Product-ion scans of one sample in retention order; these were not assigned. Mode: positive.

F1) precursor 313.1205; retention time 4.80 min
83.0543   58
174.9718   26
227.0634   7
253.1115   4
257.0451   100
295.1461   13
313.1233   45

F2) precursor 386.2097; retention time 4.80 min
102.1158   6
326.2029   5
327.2064   4
351.1810   4
368.1460   11
369.1771   100

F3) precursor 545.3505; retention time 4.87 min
255.1909   6
311.2380   8
355.3341   15
357.2895   7
371.1225   13
381.0948   6
387.3250   11
413.2569   7
415.2569   11
423.4919   12
427.4368   6
433.2840   10
443.1212   7
447.2431   8
455.1823   9
457.2144   21
463.4299   6
469.3138   11
471.2440   20
473.1739   7
474.9505   15
485.2784   66
487.1353   39
488.1032   11
489.2454   60
499.3096   7
501.1492   19
502.2404   18
503.2604   48
509.3983   20
510.3530   17
513.3959   23
519.1722   14
527.2912   100
528.2855   53
539.8114   12

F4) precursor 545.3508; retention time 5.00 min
255.0742   4
259.3161   4
292.1702   4
329.2438   5
339.1611   6
355.3121   7
357.2747   9
359.8193   4
413.4934   7
420.1762   4
450.2625   10
457.1215   6
464.9574   4
469.2043   6
470.7713   7
472.3936   6
482.1852   10
485.2275   31
486.6837   14
487.3113   12
489.2534   100
495.4546   6
497.4468   14
500.4444   7
501.3171   9
503.2078   6
509.3898   17
513.4059   5
519.6735   12
525.0493   6
526.5632   4
527.3327   30
528.3445   24
529.2712   4

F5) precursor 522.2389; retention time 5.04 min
449.1775   100
466.2187   12
467.2929   4
504.5046   17
505.2599   37

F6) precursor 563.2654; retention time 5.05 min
503.2428   9
505.2808   4
507.1255   100
544.4830   5
545.2666   15
563.2699   58

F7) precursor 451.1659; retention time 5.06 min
331.1538   4
387.2100   57
393.1734   5
394.2569   26
395.1013   100
433.1396   49

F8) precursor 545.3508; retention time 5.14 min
306.0175   7
485.4317   13
487.3936   6
489.2292   36
501.5745   5
509.1590   8
527.5288   25
528.4366   6
529.2918   4
536.4684   100
537.4286   12
539.1575   5

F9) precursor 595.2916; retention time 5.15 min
409.1075   4
425.1133   27
481.1761   100
539.2285   9

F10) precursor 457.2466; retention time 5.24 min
156.1386   65
157.1417   8
213.0084   100
325.1649   4
401.0331   6
457.2491   13

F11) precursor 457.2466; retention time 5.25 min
122.9395   8
138.1378   6
157.0911   20
181.1180   6
195.1597   7
213.1091   68
223.0643   6
237.1210   6
253.1744   15
267.1805   11
325.2634   30
327.2671   8
339.2205   6
359.1833   7
369.3888   6
371.1945   6
372.2661   9
375.1707   7
381.0848   8
383.2095   15
394.4260   6
396.6676   11
397.3287   39
399.2151   24
401.0899   60
411.2204   9
413.3510   46
415.3618   7
422.4751   7
425.4479   11
429.4058   6
438.5360   6
439.3607   100
440.3046   16
448.1981   10
451.2494   9

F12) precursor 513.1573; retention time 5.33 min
177.0316   4
189.0317   5
213.0085   100
245.0945   8
401.0328   13
457.0957   69
513.1582   9

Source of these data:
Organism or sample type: Homo sapiens
Mass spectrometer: LTQ Velos ETD
Run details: method: lipidomics LC-MS/MS positive mode; material: cerebrospinal fluid; clinical group: reference population (no known metabolic disease)
Data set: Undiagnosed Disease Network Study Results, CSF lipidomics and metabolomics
